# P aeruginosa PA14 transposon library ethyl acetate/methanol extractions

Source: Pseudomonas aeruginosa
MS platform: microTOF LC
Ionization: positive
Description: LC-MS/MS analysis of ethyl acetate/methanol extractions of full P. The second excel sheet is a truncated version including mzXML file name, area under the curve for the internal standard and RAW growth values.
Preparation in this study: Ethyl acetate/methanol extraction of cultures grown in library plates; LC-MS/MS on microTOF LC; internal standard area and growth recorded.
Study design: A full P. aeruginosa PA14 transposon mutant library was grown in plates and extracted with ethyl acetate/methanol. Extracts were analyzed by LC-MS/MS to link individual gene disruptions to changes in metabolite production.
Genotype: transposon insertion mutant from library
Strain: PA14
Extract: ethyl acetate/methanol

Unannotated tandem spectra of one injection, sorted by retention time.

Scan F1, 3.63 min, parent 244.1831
87.101 <94>
130.065 <81>
146.058 <131>
147.071 <157>
154.072 <71>
158.069 <89>
159.073 <999>
160.077 <131>
171.063 <79>
172.077 <236>
173.082 <184>
174.064 <66>
175.067 <273>
176.066 <79>
183.075 <58>
184.073 <194>
185.125 <50>
186.062 <205>
189.056 <102>
198.083 <79>
199.071 <79>
242.151 <76>

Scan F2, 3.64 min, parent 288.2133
120.045 <246>
145.054 <369>
147.068 <217>
158.045 <232>
159.069 <999>
160.079 <391>
162.062 <246>
165.052 <253>
172.079 <652>
175.060 <818>
188.076 <673>
196.079 <355>
198.090 <768>
199.098 <369>
200.098 <246>
202.090 <268>
224.112 <224>
226.120 <268>
240.150 <326>
270.191 <920>
271.197 <536>
286.184 <890>

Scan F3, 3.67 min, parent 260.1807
130.063 <33>
144.077 <31>
146.062 <123>
147.070 <227>
158.058 <43>
159.069 <258>
162.057 <64>
172.077 <146>
173.083 <50>
174.058 <37>
175.064 <999>
176.069 <91>
185.090 <41>
186.085 <93>
187.098 <30>
188.072 <129>
189.080 <113>
198.096 <81>
200.105 <32>
202.086 <32>
214.120 <34>
258.155 <30>

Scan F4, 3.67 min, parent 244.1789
146.060 <259>
147.064 <132>
154.079 <103>
155.078 <71>
158.061 <106>
159.068 <999>
160.073 <188>
161.075 <82>
164.054 <88>
169.075 <100>
172.080 <535>
173.090 <123>
174.057 <412>
175.066 <485>
176.067 <197>
177.043 <94>
184.076 <502>
185.081 <370>
186.086 <194>
188.082 <79>
224.102 <73>
242.161 <185>

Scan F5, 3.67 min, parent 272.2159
85.067 <82>
130.054 <91>
144.050 <127>
146.061 <465>
159.068 <880>
160.075 <191>
161.080 <85>
168.079 <237>
169.090 <85>
172.078 <461>
174.072 <85>
175.065 <264>
175.995 <91>
184.079 <583>
185.086 <349>
186.093 <300>
187.089 <94>
188.067 <88>
198.095 <115>
214.120 <103>
257.912 <88>
270.187 <999>

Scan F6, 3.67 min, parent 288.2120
110.079 <209>
145.050 <196>
149.081 <234>
157.084 <443>
159.074 <658>
160.072 <417>
162.054 <398>
171.071 <221>
173.085 <323>
174.054 <291>
175.066 <904>
183.066 <468>
184.077 <563>
185.081 <266>
188.063 <228>
198.091 <449>
230.115 <202>
247.968 <304>
269.179 <234>
270.184 <999>
271.192 <215>
286.186 <917>

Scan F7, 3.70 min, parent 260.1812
130.068 <58>
133.054 <39>
146.062 <128>
147.070 <172>
148.080 <32>
158.061 <81>
159.069 <615>
160.076 <44>
162.059 <110>
172.077 <127>
174.052 <35>
175.064 <999>
176.069 <130>
177.077 <53>
183.070 <35>
184.077 <59>
186.087 <110>
187.098 <62>
188.072 <248>
189.079 <32>
198.093 <74>
258.152 <59>

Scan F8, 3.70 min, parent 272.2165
110.085 <43>
143.095 <43>
145.049 <45>
146.053 <39>
159.070 <793>
160.074 <81>
162.076 <40>
168.082 <57>
170.090 <39>
172.079 <444>
173.080 <79>
174.056 <33>
175.068 <98>
176.071 <45>
180.077 <32>
184.078 <533>
185.083 <103>
186.086 <255>
198.092 <51>
199.125 <32>
200.106 <35>
270.186 <999>

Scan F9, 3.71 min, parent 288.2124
118.069 <126>
130.064 <130>
147.064 <185>
158.067 <181>
159.070 <936>
160.076 <326>
172.077 <396>
173.081 <374>
175.063 <477>
176.068 <167>
184.074 <459>
185.087 <178>
186.088 <333>
188.076 <196>
189.073 <159>
198.088 <278>
200.075 <130>
226.127 <363>
228.114 <133>
270.189 <792>
271.191 <266>
286.181 <999>

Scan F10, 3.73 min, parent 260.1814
120.046 <54>
130.065 <72>
146.060 <256>
147.071 <227>
148.071 <43>
154.064 <39>
158.060 <85>
159.070 <723>
160.075 <87>
162.055 <271>
163.060 <81>
172.078 <238>
174.060 <55>
175.064 <999>
176.068 <216>
186.090 <294>
187.093 <48>
188.073 <211>
189.077 <56>
198.097 <72>
200.104 <37>
258.159 <85>

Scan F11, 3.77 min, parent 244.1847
130.072 <34>
131.069 <70>
132.078 <45>
133.054 <33>
145.062 <33>
146.057 <43>
158.061 <105>
159.071 <999>
160.072 <98>
167.073 <37>
168.079 <140>
172.078 <472>
173.085 <113>
175.061 <85>
176.106 <32>
179.087 <34>
184.080 <122>
185.089 <135>
186.061 <133>
198.137 <30>
200.107 <41>
242.163 <91>

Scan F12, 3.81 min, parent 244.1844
132.078 <54>
143.073 <73>
146.067 <69>
154.072 <54>
156.088 <59>
157.077 <52>
158.063 <196>
159.071 <999>
160.079 <121>
168.079 <77>
172.080 <650>
173.083 <224>
175.065 <136>
176.063 <86>
184.077 <278>
185.087 <146>
190.101 <82>
200.077 <54>
213.082 <65>
216.133 <56>
225.153 <59>
242.158 <140>

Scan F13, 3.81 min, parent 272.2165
95.049 <50>
143.081 <33>
146.062 <39>
147.068 <43>
158.061 <34>
159.073 <691>
160.073 <79>
168.079 <41>
172.079 <170>
173.086 <141>
174.082 <36>
175.063 <124>
184.080 <534>
185.085 <212>
186.097 <202>
196.088 <38>
198.102 <41>
201.100 <33>
201.978 <34>
210.093 <33>
214.131 <34>
270.189 <999>

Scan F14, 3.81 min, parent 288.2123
146.023 <74>
147.072 <132>
158.059 <117>
159.071 <999>
160.072 <99>
162.061 <89>
172.079 <280>
175.070 <393>
176.072 <95>
183.063 <70>
184.077 <233>
185.086 <218>
186.091 <208>
188.071 <142>
199.105 <80>
202.087 <163>
226.130 <85>
242.155 <70>
247.126 <82>
270.190 <880>
271.190 <173>
286.186 <500>

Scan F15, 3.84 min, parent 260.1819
130.065 <63>
146.062 <146>
147.071 <154>
158.064 <92>
159.070 <792>
160.073 <146>
162.056 <214>
172.077 <239>
173.082 <81>
174.059 <43>
175.065 <999>
176.070 <93>
177.076 <25>
184.076 <28>
186.092 <267>
187.096 <72>
188.074 <197>
198.090 <41>
200.111 <28>
214.126 <43>
242.156 <25>
258.156 <30>

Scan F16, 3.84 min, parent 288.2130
156.088 <40>
159.070 <407>
160.077 <52>
162.058 <38>
172.077 <85>
173.082 <96>
174.058 <43>
175.066 <40>
183.068 <40>
184.077 <96>
185.085 <65>
186.082 <28>
188.074 <38>
189.081 <36>
198.093 <103>
201.082 <20>
270.187 <999>
271.190 <195>
286.181 <117>

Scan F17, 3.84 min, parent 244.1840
120.045 <54>
131.069 <59>
134.824 <67>
146.059 <47>
147.065 <61>
158.061 <54>
159.069 <999>
160.075 <347>
161.080 <52>
167.089 <52>
170.070 <77>
172.079 <292>
173.080 <70>
174.082 <54>
175.064 <160>
184.080 <313>
185.087 <68>
187.064 <49>
188.080 <88>
198.090 <94>
200.104 <52>
242.154 <189>

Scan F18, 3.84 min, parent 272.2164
93.059 <47>
130.064 <44>
146.029 <56>
147.066 <61>
158.063 <86>
159.071 <987>
160.072 <200>
168.080 <197>
172.077 <557>
173.092 <99>
175.064 <141>
183.075 <83>
184.080 <507>
185.085 <434>
186.091 <240>
188.070 <168>
198.095 <117>
199.095 <59>
203.948 <53>
228.137 <83>
229.161 <46>
270.188 <999>

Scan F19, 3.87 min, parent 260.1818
130.067 <42>
146.062 <160>
147.070 <198>
158.062 <75>
159.070 <524>
160.072 <86>
162.057 <105>
163.061 <30>
172.078 <215>
173.082 <51>
174.056 <52>
175.064 <999>
176.068 <138>
183.071 <35>
184.077 <95>
186.091 <182>
188.074 <162>
189.079 <34>
198.091 <81>
200.106 <42>
202.088 <47>
258.153 <80>

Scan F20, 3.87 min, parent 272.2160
132.052 <31>
139.053 <38>
158.063 <83>
159.069 <835>
160.070 <149>
162.060 <92>
168.084 <198>
172.078 <468>
173.084 <126>
175.065 <208>
176.067 <34>
178.050 <50>
182.102 <44>
183.075 <48>
184.077 <999>
185.082 <600>
186.092 <203>
198.093 <55>
199.098 <32>
229.176 <43>
267.061 <37>
270.189 <827>

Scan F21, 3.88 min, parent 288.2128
158.061 <211>
159.068 <694>
160.074 <289>
162.057 <200>
171.066 <156>
172.076 <213>
175.064 <494>
176.069 <127>
184.078 <364>
185.084 <143>
186.064 <208>
188.071 <333>
197.086 <140>
198.090 <323>
199.111 <101>
212.114 <112>
214.121 <117>
240.132 <107>
254.159 <174>
270.186 <663>
271.192 <346>
286.177 <999>

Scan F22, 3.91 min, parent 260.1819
130.068 <31>
146.061 <139>
147.069 <209>
158.063 <95>
159.070 <393>
160.075 <43>
162.057 <90>
172.076 <140>
173.083 <34>
175.065 <999>
176.069 <107>
183.072 <23>
184.076 <54>
186.092 <168>
188.072 <162>
189.077 <41>
198.093 <95>
199.096 <28>
200.105 <31>
258.152 <64>

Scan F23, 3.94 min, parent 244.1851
120.048 <24>
130.069 <21>
146.060 <31>
158.061 <75>
159.070 <999>
160.077 <97>
172.077 <429>
173.083 <112>
184.078 <149>
185.083 <87>
186.084 <22>
242.154 <136>

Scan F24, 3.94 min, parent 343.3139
71.092 <31>
85.102 <40>
95.088 <42>
103.105 <37>
171.013 <26>
180.052 <35>
183.032 <46>
183.177 <132>
201.082 <29>
202.104 <37>
223.102 <52>
240.159 <35>
240.236 <999>
241.237 <290>
246.145 <33>
252.020 <37>
259.122 <44>
294.130 <31>

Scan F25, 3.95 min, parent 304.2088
135.061 <59>
156.080 <102>
159.068 <112>
172.076 <77>
174.059 <91>
175.066 <275>
183.075 <72>
184.073 <45>
187.107 <93>
198.092 <53>
199.089 <56>
226.168 <59>
240.231 <128>
241.240 <67>
247.106 <53>
286.184 <999>
287.184 <134>
302.185 <72>

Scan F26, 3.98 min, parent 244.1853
130.061 <24>
146.062 <34>
158.060 <39>
159.070 <999>
160.073 <79>
172.079 <355>
173.086 <62>
175.063 <29>
186.056 <114>
187.059 <29>

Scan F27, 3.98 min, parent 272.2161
108.972 <32>
131.072 <29>
146.065 <27>
147.065 <27>
156.097 <27>
159.071 <999>
160.072 <192>
161.080 <55>
162.057 <35>
167.073 <44>
168.081 <31>
172.076 <338>
173.080 <77>
175.065 <183>
182.102 <45>
184.077 <848>
185.084 <237>
186.090 <165>
189.083 <38>
198.092 <145>
200.116 <28>
270.186 <996>

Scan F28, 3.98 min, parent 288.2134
144.078 <120>
156.085 <108>
158.061 <85>
159.072 <661>
160.077 <137>
162.059 <189>
171.072 <73>
172.082 <135>
174.061 <73>
175.063 <433>
176.074 <155>
183.072 <137>
184.078 <367>
185.081 <131>
186.060 <359>
187.063 <139>
188.077 <162>
198.095 <286>
200.075 <106>
202.086 <205>
212.109 <108>
286.183 <999>

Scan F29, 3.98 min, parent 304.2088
92.053 <31>
128.044 <33>
148.079 <36>
156.083 <31>
159.072 <278>
160.071 <29>
162.060 <27>
173.086 <63>
174.056 <36>
175.060 <28>
176.068 <85>
184.077 <81>
186.054 <35>
188.071 <33>
198.090 <94>
199.098 <37>
200.066 <32>
257.176 <30>
286.182 <999>
287.182 <177>
288.186 <31>
302.192 <57>

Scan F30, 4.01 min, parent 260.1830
130.068 <45>
133.054 <37>
144.049 <33>
146.063 <124>
147.071 <172>
158.063 <104>
159.071 <788>
160.074 <68>
162.058 <161>
172.079 <179>
173.084 <32>
175.066 <999>
176.070 <129>
186.094 <283>
187.097 <63>
188.073 <167>
189.078 <35>
200.109 <36>
242.157 <21>

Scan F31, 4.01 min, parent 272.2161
89.039 <41>
94.064 <36>
159.070 <999>
160.077 <72>
162.056 <44>
167.081 <46>
168.088 <144>
169.089 <27>
170.058 <42>
172.080 <338>
173.083 <71>
174.083 <28>
175.066 <88>
183.069 <35>
184.078 <745>
185.084 <495>
186.088 <198>
186.193 <32>
187.099 <42>
188.074 <55>
198.094 <32>
270.188 <964>

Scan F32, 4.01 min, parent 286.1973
146.064 <296>
158.064 <99>
159.069 <477>
160.075 <211>
162.057 <259>
172.080 <504>
174.056 <274>
175.066 <999>
176.068 <192>
183.064 <116>
184.076 <148>
185.079 <92>
186.057 <352>
188.073 <233>
189.075 <78>
198.093 <594>
200.081 <136>
202.090 <187>
226.120 <99>
268.793 <102>
270.181 <179>
284.205 <121>

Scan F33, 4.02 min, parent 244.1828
143.035 <153>
157.101 <165>
159.071 <885>
172.077 <426>
173.082 <324>
174.098 <146>
175.064 <286>
186.054 <999>
201.091 <172>
202.087 <204>
213.115 <127>

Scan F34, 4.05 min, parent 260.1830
130.067 <58>
144.046 <60>
146.063 <155>
147.071 <158>
158.063 <178>
159.071 <999>
160.073 <94>
162.058 <217>
172.079 <319>
173.083 <63>
174.059 <23>
175.066 <942>
176.069 <118>
186.093 <325>
187.097 <48>
188.073 <139>
189.080 <36>
200.107 <54>
214.126 <28>
242.158 <24>
258.163 <23>

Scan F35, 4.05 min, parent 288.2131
146.065 <172>
147.070 <104>
158.056 <150>
159.069 <702>
162.058 <450>
172.079 <454>
174.053 <178>
175.065 <751>
176.066 <218>
183.067 <285>
184.085 <218>
185.082 <172>
186.062 <573>
188.073 <374>
189.077 <141>
196.073 <98>
198.093 <619>
200.100 <208>
202.092 <101>
212.108 <162>
282.957 <123>
286.181 <999>

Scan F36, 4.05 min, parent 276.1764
94.064 <58>
104.052 <67>
130.071 <74>
132.049 <90>
146.060 <69>
147.071 <107>
159.071 <332>
160.074 <70>
172.081 <51>
173.091 <42>
174.059 <54>
175.066 <999>
176.068 <60>
183.067 <60>
186.098 <43>
188.075 <193>
189.079 <103>
199.090 <47>
200.107 <45>
202.096 <117>
273.208 <116>
274.185 <782>

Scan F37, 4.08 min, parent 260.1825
130.065 <20>
146.062 <201>
147.071 <193>
158.062 <35>
159.071 <160>
160.073 <49>
162.058 <35>
172.078 <78>
174.057 <23>
175.065 <999>
176.069 <110>
186.086 <61>
188.073 <175>
189.079 <44>

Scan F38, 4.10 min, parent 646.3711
200.008 <76>
258.159 <61>
260.170 <999>
261.167 <87>
262.168 <127>
272.221 <55>
302.951 <61>
315.107 <66>
319.148 <71>
353.227 <76>
360.185 <71>
371.163 <71>
387.151 <63>
409.169 <124>
410.158 <76>
415.195 <71>
517.299 <71>
565.122 <55>

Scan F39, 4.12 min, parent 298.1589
130.035 <435>
159.068 <999>
172.075 <538>
173.087 <794>
175.067 <410>
183.072 <179>
184.083 <295>
186.089 <410>
199.103 <359>
200.098 <282>
203.112 <308>
234.009 <333>
237.994 <282>
240.232 <269>
279.239 <308>
296.199 <308>

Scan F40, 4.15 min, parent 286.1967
146.061 <154>
147.070 <83>
158.064 <284>
159.072 <661>
160.076 <248>
162.057 <178>
168.080 <92>
172.080 <325>
173.081 <140>
175.065 <999>
183.071 <189>
184.076 <548>
185.083 <171>
186.059 <462>
188.074 <285>
189.075 <141>
198.095 <934>
200.099 <124>
201.084 <92>
212.108 <155>
226.129 <93>
270.187 <187>

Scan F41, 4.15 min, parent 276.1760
133.085 <38>
146.064 <60>
147.066 <113>
155.071 <39>
158.126 <44>
159.070 <106>
160.069 <44>
162.053 <59>
163.057 <42>
172.081 <96>
173.091 <75>
175.066 <911>
176.071 <92>
178.048 <62>
186.098 <115>
188.073 <126>
189.075 <71>
200.109 <70>
202.091 <138>
229.175 <39>
273.204 <244>
274.184 <999>

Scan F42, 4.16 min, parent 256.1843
130.072 <55>
132.045 <57>
146.056 <87>
147.066 <202>
159.070 <163>
161.048 <115>
168.080 <67>
172.080 <120>
174.065 <58>
175.065 <704>
184.079 <129>
185.082 <98>
186.059 <999>
189.068 <57>
192.057 <50>
199.099 <55>
200.073 <60>
201.079 <91>
202.105 <81>
211.083 <60>
242.162 <50>
247.097 <50>

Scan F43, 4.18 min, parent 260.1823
146.064 <115>
147.071 <186>
175.067 <999>
176.070 <104>
188.074 <176>
189.078 <45>

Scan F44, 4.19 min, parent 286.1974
146.061 <135>
157.085 <131>
158.062 <362>
159.070 <972>
160.080 <258>
162.054 <318>
168.080 <104>
172.076 <387>
173.083 <108>
174.064 <137>
175.066 <685>
183.068 <241>
184.078 <707>
185.091 <104>
186.082 <316>
188.071 <133>
189.078 <104>
198.094 <999>
199.102 <126>
226.123 <153>
268.171 <135>
284.205 <221>

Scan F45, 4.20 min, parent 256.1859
129.056 <39>
130.064 <45>
131.084 <36>
142.061 <35>
146.061 <260>
147.073 <230>
154.070 <35>
159.068 <138>
161.050 <41>
172.077 <173>
173.083 <78>
175.065 <999>
184.084 <74>
185.089 <35>
186.057 <384>
187.069 <36>
188.074 <167>
189.084 <75>
190.224 <40>
198.093 <64>
198.991 <64>
201.077 <34>

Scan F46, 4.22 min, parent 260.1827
146.062 <128>
147.070 <183>
175.066 <999>
176.069 <87>
188.073 <149>
189.078 <39>

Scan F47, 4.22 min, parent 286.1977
130.068 <104>
146.061 <191>
156.081 <101>
158.064 <256>
159.070 <884>
160.072 <222>
162.056 <244>
172.075 <317>
174.056 <112>
175.063 <606>
176.071 <280>
183.068 <418>
184.080 <999>
185.085 <198>
186.061 <465>
188.075 <175>
198.093 <894>
199.097 <239>
212.108 <274>
226.124 <138>
240.138 <101>
284.194 <101>

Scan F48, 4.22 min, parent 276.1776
133.056 <35>
139.144 <25>
145.054 <24>
146.063 <134>
147.063 <73>
158.059 <50>
159.070 <125>
160.078 <78>
169.155 <26>
172.076 <54>
173.076 <36>
174.060 <28>
175.065 <684>
176.072 <123>
178.048 <26>
182.911 <27>
186.092 <71>
188.075 <163>
189.070 <26>
202.090 <47>
273.202 <55>
274.183 <999>

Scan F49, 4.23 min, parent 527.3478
172.086 <57>
185.081 <65>
186.089 <70>
211.138 <94>
235.943 <52>
258.168 <68>
260.164 <102>
261.162 <120>
262.023 <52>
270.188 <999>
271.192 <219>
272.205 <89>
273.197 <42>
287.975 <55>
288.202 <94>
313.146 <97>
357.187 <52>
381.267 <86>
382.278 <50>
402.180 <57>
408.250 <83>
524.266 <76>

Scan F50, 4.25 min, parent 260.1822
133.053 <28>
146.062 <131>
147.069 <140>
159.069 <35>
172.078 <22>
174.057 <27>
175.066 <999>
176.069 <88>
186.057 <37>
188.073 <139>
189.078 <35>
258.184 <91>

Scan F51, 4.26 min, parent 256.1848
91.053 <30>
145.050 <38>
146.061 <230>
158.061 <72>
159.069 <376>
160.068 <69>
168.066 <32>
172.080 <288>
173.086 <38>
174.061 <66>
175.065 <206>
176.070 <33>
184.077 <191>
185.093 <56>
186.057 <999>
187.055 <46>
188.071 <97>
200.066 <68>
200.214 <46>
201.080 <55>
202.085 <72>
205.051 <31>

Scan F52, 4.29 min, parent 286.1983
130.070 <122>
146.060 <111>
156.086 <157>
158.062 <312>
159.070 <842>
160.078 <178>
162.058 <228>
172.078 <657>
174.056 <181>
175.066 <312>
176.071 <166>
183.071 <162>
184.077 <999>
185.085 <173>
186.068 <122>
188.076 <235>
198.093 <913>
199.100 <162>
200.079 <97>
212.108 <185>
240.140 <151>
284.206 <105>

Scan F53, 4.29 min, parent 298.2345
99.049 <73>
146.062 <122>
158.928 <115>
159.070 <407>
163.028 <84>
172.076 <999>
173.091 <167>
174.061 <97>
176.072 <153>
184.077 <84>
185.082 <108>
186.080 <87>
197.071 <90>
200.091 <139>
210.093 <87>
215.120 <97>
228.138 <70>
244.139 <104>
249.980 <104>
277.962 <87>
282.196 <90>
296.202 <184>

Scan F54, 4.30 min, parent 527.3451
143.119 <73>
147.065 <76>
154.127 <78>
160.071 <112>
169.048 <76>
185.082 <81>
239.092 <84>
256.196 <56>
258.148 <118>
260.157 <76>
269.180 <56>
270.186 <999>
271.182 <151>
272.206 <450>
274.198 <76>
286.186 <87>
289.153 <70>
325.189 <92>
333.133 <84>
357.195 <115>
358.289 <92>
381.247 <84>

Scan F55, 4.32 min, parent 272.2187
130.067 <21>
145.056 <23>
158.064 <37>
159.071 <999>
160.076 <117>
162.060 <31>
168.083 <66>
172.079 <555>
173.084 <138>
175.066 <98>
184.078 <851>
185.085 <363>
186.092 <159>
187.095 <27>
188.074 <32>
198.093 <98>
214.128 <23>
270.188 <838>

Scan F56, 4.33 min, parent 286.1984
146.061 <184>
158.062 <194>
159.070 <999>
160.074 <138>
162.058 <331>
172.079 <160>
174.060 <107>
175.065 <645>
176.069 <120>
183.069 <261>
184.077 <716>
185.085 <192>
186.067 <217>
187.062 <74>
188.072 <140>
189.076 <67>
198.093 <706>
199.097 <176>
212.109 <224>
240.140 <117>
268.174 <90>
284.206 <209>

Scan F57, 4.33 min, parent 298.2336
145.047 <57>
146.062 <120>
148.071 <87>
158.063 <147>
159.070 <618>
172.077 <999>
173.082 <72>
175.065 <102>
176.072 <99>
183.075 <57>
184.077 <114>
185.090 <84>
186.061 <108>
198.086 <105>
199.099 <207>
212.111 <90>
226.135 <78>
240.231 <69>
270.195 <63>
296.201 <414>

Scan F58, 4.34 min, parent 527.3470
129.056 <54>
187.068 <40>
211.135 <76>
258.143 <56>
260.175 <24>
261.116 <82>
269.180 <62>
269.274 <40>
270.188 <999>
271.194 <105>
272.198 <285>
272.284 <58>
273.214 <54>
345.792 <56>
357.184 <31>
381.263 <47>
383.273 <40>
509.112 <36>

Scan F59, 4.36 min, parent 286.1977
146.062 <102>
147.071 <70>
158.061 <259>
159.070 <999>
160.074 <111>
162.056 <231>
172.077 <425>
173.081 <79>
174.061 <96>
175.065 <536>
176.069 <76>
183.070 <127>
184.079 <405>
185.085 <196>
186.088 <246>
188.074 <135>
198.092 <578>
199.099 <200>
212.109 <71>
226.123 <118>
240.144 <105>
284.204 <203>

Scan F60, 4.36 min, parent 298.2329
145.054 <92>
146.054 <123>
147.065 <116>
158.063 <211>
159.070 <685>
160.074 <150>
172.079 <999>
173.088 <225>
180.088 <99>
183.067 <198>
185.085 <109>
186.089 <85>
186.193 <92>
188.068 <113>
196.079 <147>
198.090 <228>
199.098 <95>
200.116 <109>
201.100 <95>
210.083 <106>
212.111 <136>
296.202 <481>
